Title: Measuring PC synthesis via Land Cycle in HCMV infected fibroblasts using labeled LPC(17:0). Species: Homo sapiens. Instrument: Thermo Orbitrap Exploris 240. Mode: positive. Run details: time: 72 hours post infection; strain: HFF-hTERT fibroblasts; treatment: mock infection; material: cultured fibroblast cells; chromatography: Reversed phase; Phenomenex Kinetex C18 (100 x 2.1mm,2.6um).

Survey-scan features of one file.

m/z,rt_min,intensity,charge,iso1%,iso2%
564.4306,6.79,1.4e5,-,-,-
750.5080,6.79,1.4e5,-,-,-
713.5561,6.79,8.8e4,-,-,-
845.5111,6.79,8.4e4,-,-,-
464.3731,6.79,7.7e4,-,-,-
569.3661,6.79,7.3e4,-,-,-
498.3998,6.79,7.3e4,-,-,-
809.5778,6.79,7.2e4,-,-,-
538.5198,6.79,6.8e4,-,-,-
341.2686,6.80,2.9e5,1,28,-
791.5587,6.80,1.7e5,-,-,-
797.5850,6.80,1.6e5,1,40,-
781.6111,6.80,1.4e5,-,-,-
810.5358,6.80,9.7e4,-,-,-
861.5339,6.80,9.4e4,-,-,-
612.5201,6.80,8.8e4,-,-,-
856.5964,6.81,1.3e5,-,-,-
682.5613,6.81,1.2e5,-,-,-
772.6456,6.81,1.0e5,-,-,-
552.3737,6.81,9.5e4,-,-,-
700.5723,6.82,3.9e5,1,46,-
976.6846,6.82,2.0e5,-,-,-
809.5111,6.82,1.6e5,-,-,-
739.5097,6.82,1.4e5,-,-,-
544.4569,6.82,1.1e5,-,-,-
813.6012,6.82,1.1e5,-,-,-
460.3058,6.82,8.6e4,-,-,-
707.5853,6.82,8.5e4,-,-,-
419.2428,6.82,8.3e4,-,-,-
895.5283,6.83,3.0e5,1,41,-
776.5801,6.83,2.9e5,1,55,-
764.5329,6.83,2.1e5,-,-,-
641.5503,6.83,1.5e5,-,-,-
596.5657,6.83,1.4e5,-,-,-
779.5611,6.83,1.4e5,-,-,-
442.2281,6.83,1.2e5,-,-,-
699.2562,6.83,1.2e5,-,-,-
844.5076,6.83,1.2e5,-,-,-
533.4503,6.83,7.9e4,-,-,-
902.5796,6.84,3.1e5,1,62,-
878.5772,6.84,2.5e5,1,39,-
924.5643,6.84,2.5e5,-,-,-
873.6225,6.84,1.9e5,1,46,-
1261.8138,6.84,1.6e5,1,99,-
648.5235,6.84,1.2e5,-,-,-
914.5182,6.84,9.5e4,-,-,-
802.4915,6.84,8.7e4,-,-,-
688.2006,6.84,8.4e4,-,-,-
714.5067,6.85,3.9e5,1,47,-
726.5066,6.85,3.3e5,1,53,-
785.5125,6.85,3.2e5,1,33,-
923.5617,6.85,2.4e5,-,-,-
447.3467,6.85,2.1e5,-,-,-
977.6878,6.85,1.5e5,-,-,-
1283.7986,6.85,1.4e5,-,-,-
492.4262,6.85,7.9e4,-,-,-
514.4177,6.85,7.3e4,-,-,-
252.2685,6.86,3.4e5,-,-,-
930.6075,6.86,2.6e5,1,67,-
746.4712,6.86,2.3e5,1,61,-
526.3161,6.86,1.5e5,-,-,-
901.5803,6.86,1.2e5,-,-,-
550.3525,6.86,1.1e5,-,-,-
846.5238,6.86,9.5e4,-,-,-
254.2842,6.88,3.5e5,-,-,-
423.2139,6.88,2.0e5,-,-,-
786.5894,6.88,1.5e5,-,-,-
935.5611,6.88,1.3e5,-,-,-
802.5394,6.88,8.3e4,-,-,-
358.3679,6.88,7.1e4,-,-,-
806.4912,6.89,2.2e5,1,60,-
812.5289,6.89,1.5e5,-,-,-
736.4890,6.89,1.4e5,-,-,-
561.4878,6.89,1.3e5,-,-,-
504.4046,6.89,1.3e5,-,-,-
847.5270,6.89,9.3e4,-,-,-
778.5354,6.90,3.5e5,-,-,-
797.5110,6.90,1.6e5,-,-,-
804.6094,6.90,6.0e4,-,-,-
762.2185,6.90,5.8e4,-,-,-
400.1813,6.91,1.7e5,-,-,-
828.5066,6.91,1.6e5,-,-,-
851.5129,6.91,1.3e5,-,-,-
572.4369,6.91,1.2e5,-,-,-
626.2345,6.91,8.5e4,-,-,-
811.5251,6.92,3.3e5,-,-,-
510.4878,6.92,2.5e5,1,42,-
835.5272,6.92,2.1e5,-,-,-
532.4692,6.93,1.8e5,-,-,-
520.4359,6.93,1.3e5,-,-,-
693.6137,6.94,3.4e5,-,-,-
796.5085,6.94,2.7e5,-,-,-
668.6185,6.94,2.3e5,-,-,-
651.5665,6.94,2.2e5,-,-,-
812.5880,6.94,1.2e5,-,-,-
878.6568,6.94,1.1e5,-,-,-
1249.8147,6.95,2.5e5,1,81,-
1271.7963,6.95,1.5e5,-,-,-
817.5439,6.95,1.4e5,-,-,-
419.2430,6.95,6.7e4,-,-,-
